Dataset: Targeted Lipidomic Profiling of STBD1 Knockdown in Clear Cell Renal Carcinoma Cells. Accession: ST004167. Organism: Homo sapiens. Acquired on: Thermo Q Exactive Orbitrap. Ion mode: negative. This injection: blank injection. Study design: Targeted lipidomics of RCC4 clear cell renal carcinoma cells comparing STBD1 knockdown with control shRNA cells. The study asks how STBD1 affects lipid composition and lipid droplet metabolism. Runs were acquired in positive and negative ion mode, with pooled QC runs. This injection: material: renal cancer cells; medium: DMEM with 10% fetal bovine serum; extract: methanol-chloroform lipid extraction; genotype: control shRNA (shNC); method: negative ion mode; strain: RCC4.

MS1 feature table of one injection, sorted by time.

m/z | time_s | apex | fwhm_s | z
309.2073 | 57 | 2.9e4 | 13 | -
258.1825 | 57 | 2.8e4 | 14 | -
684.7440 | 57 | 2.3e4 | 6 | -
297.1711 | 57 | 2.2e4 | 16 | -
371.2441 | 57 | 1.5e4 | 7 | -
410.2217 | 58 | 1.3e5 | 6 | -
311.2020 | 58 | 1.2e5 | 10 | -
253.1445 | 58 | 1.2e5 | 10 | -
511.1277 | 58 | 1.1e5 | 8 | -
270.2076 | 58 | 9.9e4 | 6 | -
229.1443 | 58 | 9.3e4 | 10 | -
243.1601 | 58 | 9.3e4 | 10 | -
209.1543 | 58 | 9.2e4 | 6 | -
241.1444 | 58 | 8.8e4 | 8 | -
280.9085 | 58 | 8.5e4 | 13 | -
516.8190 | 58 | 8.3e4 | 6 | -
529.1173 | 58 | 8.3e4 | 8 | -
548.0909 | 58 | 7.9e4 | 11 | -
377.2338 | 58 | 6.9e4 | 6 | -
325.2173 | 58 | 6.3e4 | 10 | -
351.2178 | 58 | 6.2e4 | 8 | -
353.2337 | 58 | 6.2e4 | 10 | -
395.2442 | 58 | 5.5e4 | 8 | -
375.2181 | 58 | 5.3e4 | 6 | -
349.1095 | 58 | 5.2e4 | 8 | -
364.8698 | 58 | 5.1e4 | 10 | -
558.8039 | 58 | 5.1e4 | 11 | -
285.2074 | 58 | 5.0e4 | 13 | -
257.1758 | 58 | 4.4e4 | 18 | -
269.1314 | 58 | 4.0e4 | 6 | -
221.0818 | 58 | 3.8e4 | 6 | -
490.8163 | 58 | 3.8e4 | 8 | -
339.2180 | 58 | 3.7e4 | 10 | -
271.1917 | 58 | 3.4e4 | 11 | -
269.1396 | 58 | 3.3e4 | 8 | -
255.1602 | 58 | 3.3e4 | 11 | -
335.2230 | 58 | 3.3e4 | 8 | -
539.9132 | 58 | 3.0e4 | 13 | -
377.2732 | 58 | 3.0e4 | 10 | -
642.7645 | 58 | 2.8e4 | 10 | -
614.8241 | 58 | 2.8e4 | 14 | -
361.2389 | 58 | 2.8e4 | 10 | -
325.2023 | 58 | 2.8e4 | 8 | -
350.8941 | 58 | 2.7e4 | 6 | -
393.2288 | 58 | 2.6e4 | 8 | -
285.1710 | 58 | 2.4e4 | 14 | -
555.8869 | 58 | 2.2e4 | 6 | -
209.1179 | 58 | 1.8e4 | 14 | -
778.7388 | 58 | 1.7e4 | 6 | -
343.2488 | 58 | 1.7e4 | 10 | -
422.8285 | 58 | 1.6e4 | 6 | -
570.1207 | 60 | 1.4e5 | 8 | -
473.2830 | 60 | 1.1e5 | 10 | 1
313.2388 | 60 | 1.1e5 | 11 | 1
903.3757 | 60 | 1.0e5 | 8 | 1
297.1531 | 60 | 8.9e4 | 8 | -
416.2111 | 60 | 8.8e4 | 6 | -
223.1337 | 60 | 7.7e4 | 10 | -
892.3136 | 60 | 7.5e4 | 8 | 1
512.1143 | 60 | 7.2e4 | 10 | -
475.2375 | 60 | 5.9e4 | 8 | -
387.1849 | 60 | 5.0e4 | 8 | -
213.1129 | 60 | 4.5e4 | 13 | -
475.1973 | 60 | 4.1e4 | 8 | -
211.1337 | 60 | 3.6e4 | 24 | -
335.9510 | 60 | 3.5e4 | 8 | -
428.2082 | 60 | 3.4e4 | 10 | -
405.2654 | 60 | 3.4e4 | 10 | -
448.3074 | 60 | 3.3e4 | 10 | -
642.0804 | 60 | 3.3e4 | 8 | -
281.1760 | 60 | 3.3e4 | 8 | -
333.2075 | 60 | 3.2e4 | 11 | -
338.8673 | 60 | 3.0e4 | 11 | -
412.8652 | 60 | 3.0e4 | 11 | -
323.2234 | 60 | 2.8e4 | 10 | -
902.3784 | 60 | 2.8e4 | 7 | -
471.9259 | 60 | 2.8e4 | 10 | -
222.0495 | 60 | 2.7e4 | 6 | -
327.2178 | 60 | 2.5e4 | 11 | -
217.1443 | 60 | 2.4e4 | 11 | -
225.1494 | 60 | 2.2e4 | 18 | -
287.2231 | 60 | 2.2e4 | 11 | -
267.1603 | 60 | 2.1e4 | 11 | -
270.2154 | 60 | 2.0e4 | 14 | -
207.1023 | 60 | 1.9e4 | 13 | -
339.2329 | 60 | 1.9e4 | 11 | -
207.9310 | 60 | 1.8e4 | 16 | -
462.8754 | 60 | 1.7e4 | 13 | -
960.2997 | 61 | 1.1e5 | 10 | -
311.2231 | 61 | 5.9e4 | 13 | -
626.1070 | 61 | 5.9e4 | 10 | -
431.2110 | 61 | 5.7e4 | 6 | -
439.3545 | 61 | 4.9e4 | 6 | -
421.1558 | 61 | 4.3e4 | 6 | -
359.2231 | 61 | 3.2e4 | 11 | -
410.8656 | 61 | 3.0e4 | 8 | -
394.8920 | 61 | 2.9e4 | 11 | -
271.0978 | 61 | 2.7e4 | 10 | -
328.9039 | 61 | 2.7e4 | 16 | -
315.2544 | 61 | 2.5e4 | 39 | -
538.0616 | 61 | 2.3e4 | 10 | -
283.2282 | 61 | 1.8e4 | 13 | -
463.0869 | 63 | 4.6e4 | 6 | -
314.8677 | 63 | 3.6e4 | 13 | -
216.9337 | 63 | 2.5e4 | 7 | -
236.8201 | 63 | 2.3e4 | 16 | -
326.8885 | 65 | 8.4e4 | 32 | -
550.2229 | 65 | 7.5e4 | 7 | -
212.9106 | 65 | 6.6e4 | 18 | -
338.9460 | 65 | 6.2e4 | 32 | -
294.9506 | 65 | 5.8e4 | 24 | -
239.8148 | 65 | 4.7e4 | 13 | -
223.8406 | 65 | 4.6e4 | 21 | -
490.1657 | 65 | 4.2e4 | 6 | -
553.3318 | 65 | 3.7e4 | 8 | -
240.8130 | 65 | 2.8e4 | 16 | -
301.9558 | 66 | 3.0e4 | 22 | -
311.1690 | 68 | 1.1e5 | 13 | 1
259.9008 | 68 | 8.1e4 | 31 | -
303.8987 | 68 | 3.7e4 | 21 | -
248.9625 | 68 | 3.6e4 | 39 | -
216.8458 | 68 | 1.5e4 | 24 | -
417.8762 | 70 | 8.4e4 | 19 | 1
555.2735 | 70 | 6.3e4 | 11 | 1
216.8535 | 70 | 5.9e4 | 24 | -
447.9727 | 70 | 5.2e4 | 8 | 1
299.7765 | 70 | 4.4e4 | 19 | -
664.0659 | 70 | 4.1e4 | 8 | 1
328.8105 | 70 | 4.1e4 | 15 | 1
458.0016 | 70 | 3.4e4 | 6 | -
248.9851 | 70 | 2.8e4 | 129 | -
353.2007 | 70 | 2.5e4 | 10 | -
388.1560 | 70 | 1.1e4 | 10 | -
202.8570 | 71 | 7.4e4 | 34 | -
312.8366 | 71 | 5.4e4 | 27 | 1
201.8490 | 71 | 3.9e4 | 27 | -
394.2965 | 71 | 3.2e4 | 10 | -
400.9390 | 71 | 2.8e4 | 22 | -
298.8936 | 71 | 2.5e4 | 30 | -
274.8960 | 71 | 2.1e4 | 18 | -
300.7845 | 71 | 2.0e4 | 19 | -
213.8189 | 71 | 1.5e4 | 31 | -
437.9440 | 71 | 1.3e4 | 8 | -
439.9406 | 71 | 1.3e4 | 6 | -
256.8740 | 71 | 1.2e4 | 23 | -
327.8887 | 73 | 2.1e4 | 22 | -
243.9061 | 73 | 1.9e4 | 18 | -
397.2267 | 73 | 1.6e4 | 10 | -
586.3156 | 73 | 1.2e4 | 6 | -
257.0488 | 74 | 9.7e4 | 6 | -
498.2633 | 74 | 7.4e4 | 10 | 1
215.8458 | 74 | 5.9e4 | 32 | -
277.1447 | 74 | 4.7e4 | 8 | -
286.0517 | 74 | 2.4e4 | 6 | -
256.1920 | 74 | 2.2e4 | 6 | -
206.9500 | 74 | 1.8e4 | 55 | -
317.2125 | 74 | 1.3e4 | 10 | -
240.9112 | 74 | 1.1e4 | 19 | -
325.1847 | 76 | 1.3e5 | 11 | 1
242.9058 | 76 | 1.1e5 | 21 | -
653.3022 | 76 | 1.1e5 | 14 | 1
256.9064 | 76 | 4.0e4 | 29 | -
228.8535 | 76 | 3.0e4 | 24 | -
243.9136 | 76 | 1.9e4 | 31 | -
316.6994 | 76 | 1.5e4 | 39 | -
244.8487 | 76 | 1.2e4 | 16 | -
526.2581 | 78 | 5.5e4 | 8 | 1
233.1547 | 78 | 2.6e4 | 24 | -
343.2282 | 78 | 2.4e4 | 11 | -
287.9038 | 78 | 1.8e4 | 53 | -
300.7767 | 78 | 1.5e4 | 14 | -
415.8817 | 78 | 1.4e4 | 19 | -
260.8992 | 79 | 2.6e4 | 24 | -
512.2997 | 79 | 2.4e4 | 11 | 1
571.2897 | 81 | 2.6e4 | 10 | -
612.3317 | 81 | 2.3e4 | 11 | -
293.8701 | 81 | 1.5e4 | 34 | -
524.2789 | 82 | 1.1e5 | 10 | 1
538.3158 | 82 | 4.1e4 | 11 | 1
234.8198 | 82 | 2.2e4 | 32 | -
337.2059 | 82 | 2.1e4 | 10 | -
345.2440 | 82 | 1.7e4 | 13 | -
450.2633 | 82 | 1.7e4 | 10 | -
613.3359 | 82 | 1.6e4 | 10 | -
319.2283 | 82 | 1.6e4 | 14 | -
225.7982 | 82 | 1.5e4 | 37 | -
329.8464 | 82 | 1.2e4 | 31 | -
597.3054 | 84 | 6.1e4 | 13 | 1
588.3315 | 84 | 2.9e4 | 11 | 1
511.9625 | 84 | 1.5e4 | 8 | -
319.8176 | 84 | 1.4e4 | 34 | -
339.2003 | 86 | 9.9e4 | 13 | 1
552.2740 | 86 | 6.5e4 | 10 | 1
564.3313 | 86 | 2.5e4 | 14 | -
227.7954 | 86 | 1.2e4 | 27 | -
422.3281 | 86 | 1.2e4 | 10 | -
483.2735 | 87 | 4.9e4 | 11 | 1
522.2843 | 87 | 3.8e4 | 13 | 1
528.2738 | 89 | 9.0e4 | 11 | 1
526.2944 | 89 | 5.6e4 | 11 | 1
614.3469 | 89 | 2.3e4 | 11 | 1
381.2321 | 89 | 1.4e4 | 8 | -
516.3328 | 89 | 1.2e4 | 10 | -
509.2890 | 90 | 1.3e5 | 13 | 1
736.1389 | 90 | 1.2e5 | 19 | 1
476.2789 | 90 | 2.4e4 | 11 | 1
388.2533 | 90 | 1.6e4 | 11 | -
219.8326 | 90 | 1.4e4 | 37 | -
321.8145 | 90 | 1.3e4 | 34 | -
526.3156 | 92 | 5.3e4 | 10 | 1
409.2369 | 92 | 2.3e4 | 14 | -
250.1449 | 92 | 1.5e4 | 13 | -
217.9008 | 92 | 1.3e4 | 37 | -
554.2896 | 94 | 3.7e4 | 9 | 1
504.2740 | 94 | 1.2e4 | 8 | -
249.1496 | 95 | 2.0e4 | 10 | -
430.9257 | 95 | 1.6e4 | 42 | -
244.9533 | 95 | 1.4e4 | 29 | -
284.2235 | 95 | 1.2e4 | 9 | -
552.3317 | 95 | 1.2e4 | 12 | -
304.2286 | 95 | 1.2e4 | 8 | -
559.3753 | 97 | 1.8e4 | 10 | -
502.2949 | 98 | 2.8e4 | 11 | -
590.3473 | 98 | 1.7e4 | 15 | 1
473.2832 | 101 | 9.2e4 | 13 | 1
248.9838 | 101 | 2.2e4 | 40 | -
321.2109 | 101 | 1.6e4 | 10 | -
492.8964 | 101 | 1.1e4 | 35 | -
243.9531 | 103 | 1.1e5 | 102 | -
436.0600 | 103 | 3.5e4 | 9 | -
426.0315 | 103 | 3.3e4 | 9 | -
520.9108 | 103 | 1.1e4 | 23 | -
313.2025 | 103 | 1.1e4 | 37 | -
384.0890 | 105 | 2.3e4 | 8 | -
428.0283 | 105 | 2.3e4 | 8 | -
650.4051 | 105 | 1.4e4 | 10 | -
514.8925 | 105 | 1.2e4 | 18 | -
480.3107 | 106 | 2.3e4 | 14 | -
446.0893 | 106 | 1.7e4 | 6 | -
438.0571 | 106 | 1.5e4 | 8 | -
528.3103 | 106 | 1.4e4 | 6 | -
608.3189 | 108 | 4.1e4 | 9 | -
238.8915 | 108 | 2.5e4 | 50 | -
373.2749 | 108 | 2.1e4 | 9 | -
243.1237 | 108 | 1.6e4 | 16 | -
1365.9762 | 108 | 1.4e4 | 9 | -
839.3220 | 110 | 4.0e4 | 10 | -
256.9551 | 110 | 3.8e4 | 16 | -
248.6875 | 110 | 3.0e4 | 11 | -
913.3265 | 110 | 2.4e4 | 14 | -
239.9491 | 110 | 2.3e4 | 11 | -
634.3336 | 110 | 2.3e4 | 14 | -
227.0924 | 110 | 1.3e4 | 21 | -
202.1160 | 110 | 1.1e4 | 16 | -
563.3619 | 111 | 1.3e5 | 10 | 1
687.3678 | 111 | 1.2e5 | 11 | 1
452.2785 | 111 | 1.1e5 | 10 | 1
299.0959 | 111 | 9.3e4 | 8 | -
631.3487 | 111 | 6.4e4 | 11 | 1
1101.7823 | 111 | 6.4e4 | 8 | 1
248.9602 | 111 | 5.9e4 | 22 | -
721.3209 | 111 | 5.9e4 | 9 | 1
755.3552 | 111 | 5.8e4 | 11 | 1
845.3395 | 111 | 5.6e4 | 11 | 1
512.3628 | 111 | 4.1e4 | 9 | -
260.9224 | 111 | 3.9e4 | 6 | -
657.3521 | 111 | 3.5e4 | 11 | -
249.2611 | 111 | 3.3e4 | 11 | -
786.3009 | 111 | 3.2e4 | 13 | -
645.3209 | 111 | 2.9e4 | 11 | -
713.3090 | 111 | 2.9e4 | 11 | -
260.6118 | 111 | 2.4e4 | 6 | -
835.3118 | 111 | 2.2e4 | 11 | -
236.1052 | 111 | 2.2e4 | 18 | -
231.9174 | 111 | 2.0e4 | 26 | -
202.9821 | 111 | 1.7e4 | 64 | -
625.3372 | 111 | 1.6e4 | 11 | -
257.2124 | 111 | 1.6e4 | 31 | -
207.1386 | 111 | 1.5e4 | 10 | -
210.9492 | 111 | 1.1e4 | 6 | -
777.3527 | 113 | 9.7e4 | 11 | 1
219.8452 | 113 | 5.7e4 | 52 | -
699.3371 | 113 | 5.3e4 | 11 | -
718.3131 | 113 | 5.2e4 | 11 | 1
771.3355 | 113 | 4.6e4 | 11 | -
640.3721 | 113 | 4.5e4 | 9 | -
693.3485 | 113 | 4.5e4 | 11 | -
390.2686 | 113 | 4.3e4 | 10 | -
703.3480 | 113 | 4.1e4 | 13 | -
328.0985 | 113 | 4.0e4 | 6 | -
761.3360 | 113 | 4.0e4 | 10 | -
767.3232 | 113 | 3.8e4 | 8 | -
1169.7690 | 113 | 3.5e4 | 8 | -
288.2927 | 113 | 3.4e4 | 13 | -
823.3430 | 113 | 3.3e4 | 11 | -
571.3781 | 113 | 2.8e4 | 9 | -
489.2775 | 113 | 2.8e4 | 10 | -
743.3031 | 113 | 2.7e4 | 11 | -
854.2878 | 113 | 2.6e4 | 14 | -
907.3087 | 113 | 2.4e4 | 11 | -
255.8223 | 113 | 2.2e4 | 51 | -
891.3306 | 113 | 2.2e4 | 11 | -
506.3254 | 113 | 1.9e4 | 14 | -
457.3175 | 113 | 1.6e4 | 16 | -
209.8336 | 113 | 1.3e4 | 75 | -
625.3617 | 114 | 9.6e4 | 11 | 1
1013.7294 | 114 | 5.0e4 | 6 | -
725.3397 | 114 | 3.2e4 | 11 | -
590.3804 | 114 | 3.0e4 | 13 | -
225.8970 | 114 | 2.7e4 | 28 | -
229.9204 | 114 | 2.6e4 | 39 | -
355.1585 | 114 | 2.2e4 | 27 | -
1081.7171 | 114 | 1.9e4 | 6 | -
393.1011 | 114 | 1.9e4 | 14 | -
387.2392 | 114 | 1.9e4 | 31 | -
611.2841 | 114 | 1.7e4 | 10 | -
275.8798 | 114 | 1.5e4 | 24 | -
425.1259 | 114 | 1.2e4 | 8 | -
680.4150 | 116 | 4.1e4 | 10 | 1
585.2636 | 116 | 4.0e4 | 8 | -
222.7257 | 116 | 2.9e4 | 8 | -
280.1515 | 116 | 2.8e4 | 8 | -
1768.7814 | 116 | 2.7e4 | 8 | -
546.2817 | 116 | 2.2e4 | 16 | -
383.1899 | 116 | 1.9e4 | 10 | -
281.2489 | 116 | 1.6e4 | 21 | -
221.0243 | 116 | 1.3e4 | 13 | -
506.2888 | 118 | 9.3e4 | 10 | -
621.3131 | 118 | 7.4e4 | 11 | 1
215.8683 | 118 | 4.2e4 | 38 | -
667.3058 | 118 | 2.8e4 | 11 | -
543.2966 | 118 | 2.5e4 | 10 | -
757.2884 | 118 | 2.3e4 | 10 | -
368.3172 | 118 | 2.1e4 | 8 | -
267.1968 | 118 | 1.8e4 | 21 | -
605.2964 | 118 | 1.7e4 | 8 | -
223.8400 | 118 | 1.6e4 | 8 | -
267.8482 | 118 | 1.4e4 | 23 | -
524.3000 | 119 | 9.7e4 | 13 | 1
689.3007 | 119 | 3.9e4 | 10 | -
207.8365 | 119 | 3.8e4 | 80 | -
524.3363 | 119 | 3.0e4 | 11 | -
214.1447 | 119 | 1.4e4 | 74 | -
216.8536 | 119 | 1.3e4 | 18 | -
242.9058 | 119 | 1.2e4 | 16 | -
671.2683 | 121 | 2.5e4 | 11 | -
257.8194 | 121 | 2.0e4 | 54 | -
698.2872 | 121 | 1.9e4 | 11 | -
511.3045 | 123 | 3.2e4 | 18 | -
681.2972 | 123 | 2.0e4 | 8 | -
205.8394 | 124 | 4.1e4 | 78 | -
217.8653 | 124 | 2.6e4 | 56 | -
314.2165 | 124 | 1.5e4 | 10 | -
1265.9813 | 124 | 1.1e4 | 20 | -
526.3522 | 126 | 1.3e5 | 13 | 1
402.3020 | 126 | 2.5e4 | 9 | 1
554.3472 | 126 | 2.1e4 | 14 | -
357.9151 | 126 | 1.2e4 | 24 | -
594.3403 | 126 | 1.1e4 | 9 | -
504.2717 | 127 | 2.5e4 | 11 | 1
572.2592 | 127 | 1.4e4 | 11 | -
640.2472 | 129 | 1.2e4 | 9 | -
552.3681 | 132 | 3.6e4 | 14 | 1
600.3893 | 132 | 1.3e4 | 8 | -
438.3000 | 133 | 1.0e5 | 11 | 1
462.2999 | 133 | 1.0e5 | 12 | 1
464.3158 | 139 | 2.5e4 | 10 | -
358.2429 | 144 | 1.5e4 | 11 | -
377.1432 | 145 | 1.4e4 | 9 | -
339.2335 | 149 | 1.1e4 | 14 | -
271.2283 | 150 | 8.7e4 | 14 | 1
450.2997 | 150 | 1.8e4 | 14 | -
508.3413 | 151 | 2.1e4 | 10 | 1
704.3379 | 151 | 1.9e4 | 11 | -
328.2320 | 151 | 1.8e4 | 9 | -
636.3506 | 153 | 4.6e4 | 10 | 1
523.3495 | 154 | 1.9e4 | 11 | 1
419.3023 | 154 | 1.2e4 | 11 | -
427.1587 | 155 | 2.6e4 | 9 | 1
472.1566 | 155 | 1.7e4 | 9 | 1
409.2733 | 157 | 1.7e4 | 10 | -
464.1641 | 157 | 1.2e4 | 18 | -
328.1352 | 159 | 2.2e4 | 10 | -
548.2979 | 159 | 2.1e4 | 11 | -
346.1015 | 159 | 1.7e4 | 8 | -
428.1877 | 159 | 1.3e4 | 19 | -
356.1302 | 160 | 4.9e4 | 10 | 1
594.3787 | 160 | 2.8e4 | 13 | -
372.1250 | 160 | 2.2e4 | 8 | -
616.2854 | 161 | 1.2e4 | 10 | -
506.3259 | 164 | 1.4e4 | 22 | -
454.1353 | 165 | 2.6e4 | 13 | -
412.1929 | 167 | 5.5e4 | 11 | 1
429.2670 | 167 | 3.9e4 | 9 | 1
473.2834 | 167 | 2.2e4 | 12 | -
490.1121 | 167 | 2.0e4 | 11 | -
492.1090 | 167 | 1.7e4 | 12 | 1
456.1324 | 167 | 1.7e4 | 11 | -
427.2877 | 167 | 1.3e4 | 9 | -
429.1955 | 168 | 1.1e5 | 11 | 1
